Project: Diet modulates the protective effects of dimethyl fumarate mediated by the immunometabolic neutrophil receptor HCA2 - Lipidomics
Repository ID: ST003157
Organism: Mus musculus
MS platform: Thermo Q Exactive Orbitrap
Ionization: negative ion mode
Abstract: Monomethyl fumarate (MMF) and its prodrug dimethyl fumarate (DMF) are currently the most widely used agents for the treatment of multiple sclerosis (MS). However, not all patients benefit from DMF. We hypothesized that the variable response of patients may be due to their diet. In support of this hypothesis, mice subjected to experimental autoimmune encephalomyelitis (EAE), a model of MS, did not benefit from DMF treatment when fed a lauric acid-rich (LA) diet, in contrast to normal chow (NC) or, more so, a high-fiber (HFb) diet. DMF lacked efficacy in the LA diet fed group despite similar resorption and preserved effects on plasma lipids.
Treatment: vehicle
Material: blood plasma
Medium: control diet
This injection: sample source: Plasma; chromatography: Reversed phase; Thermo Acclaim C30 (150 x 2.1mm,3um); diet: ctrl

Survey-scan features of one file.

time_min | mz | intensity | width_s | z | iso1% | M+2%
18.25 | 984.698 | 4.3e4 | 15 | 1 | 66 | -
18.25 | 1352.715 | 3.6e4 | 14 | 1 | 70 | -
18.25 | 1488.693 | 3.0e4 | 8 | 1 | 63 | -
18.25 | 1420.706 | 2.9e4 | 10 | 1 | 71 | -
18.31 | 650.649 | 4.5e5 | 11 | 1 | 45 | 11
18.31 | 686.626 | 2.7e5 | 11 | 1 | 45 | 34
18.31 | 713.645 | 2.5e5 | 11 | 1 | 43 | -
18.31 | 666.644 | 1.2e5 | 11 | 1 | 41 | -
18.31 | 1038.795 | 1.2e5 | 16 | 1 | 64 | -
18.35 | 868.745 | 1.0e5 | 9 | 1 | 57 | -
18.35 | 1106.782 | 2.8e4 | 18 | 1 | 70 | -
18.39 | 862.614 | 7.1e4 | 14 | 1 | 61 | -
18.39 | 879.605 | 3.4e4 | 12 | - | - | -
18.39 | 886.740 | 3.0e4 | 9 | - | - | -
18.43 | 740.681 | 1.0e5 | 16 | 1 | 50 | -
18.43 | 694.675 | 9.6e4 | 14 | 1 | 47 | -
18.43 | 730.653 | 3.3e4 | 14 | - | - | -
18.46 | 1151.821 | 9.5e4 | 14 | 1 | 78 | 27
18.46 | 985.800 | 4.4e4 | 14 | - | - | -
18.46 | 724.686 | 4.3e4 | 12 | 1 | 43 | -
18.51 | 662.649 | 5.8e5 | 9 | 1 | 42 | 12
18.51 | 698.626 | 3.5e5 | 9 | 1 | 46 | 34
18.51 | 725.645 | 2.9e5 | 9 | 1 | 46 | 9
18.51 | 1014.794 | 2.9e5 | 19 | 1 | 74 | -
18.51 | 1056.766 | 1.6e5 | 14 | 1 | 69 | 27
18.51 | 1124.754 | 8.1e4 | 14 | 1 | 77 | 41
18.51 | 938.760 | 7.7e4 | 12 | 1 | 52 | 20
18.51 | 1011.814 | 7.1e4 | 9 | 1 | 61 | -
18.51 | 1192.741 | 6.8e4 | 17 | 1 | 74 | 37
18.51 | 986.799 | 6.3e4 | 97 | 1 | 32 | -
18.51 | 1082.778 | 5.7e4 | 19 | 1 | 72 | -
18.51 | 1260.726 | 5.3e4 | 14 | 1 | 69 | 39
18.51 | 1328.716 | 4.4e4 | 14 | 1 | 69 | 55
18.51 | 1396.701 | 3.8e4 | 9 | 1 | 78 | 42
18.51 | 752.681 | 3.6e4 | 8 | - | - | -
18.51 | 1150.766 | 3.3e4 | 17 | - | - | -
18.51 | 1030.820 | 3.2e4 | 19 | 1 | 63 | -
18.51 | 1464.688 | 3.0e4 | 19 | 1 | 85 | 55
18.55 | 1010.716 | 6.1e4 | 10 | 1 | 74 | -
18.55 | 844.745 | 5.5e4 | 10 | 1 | 71 | -
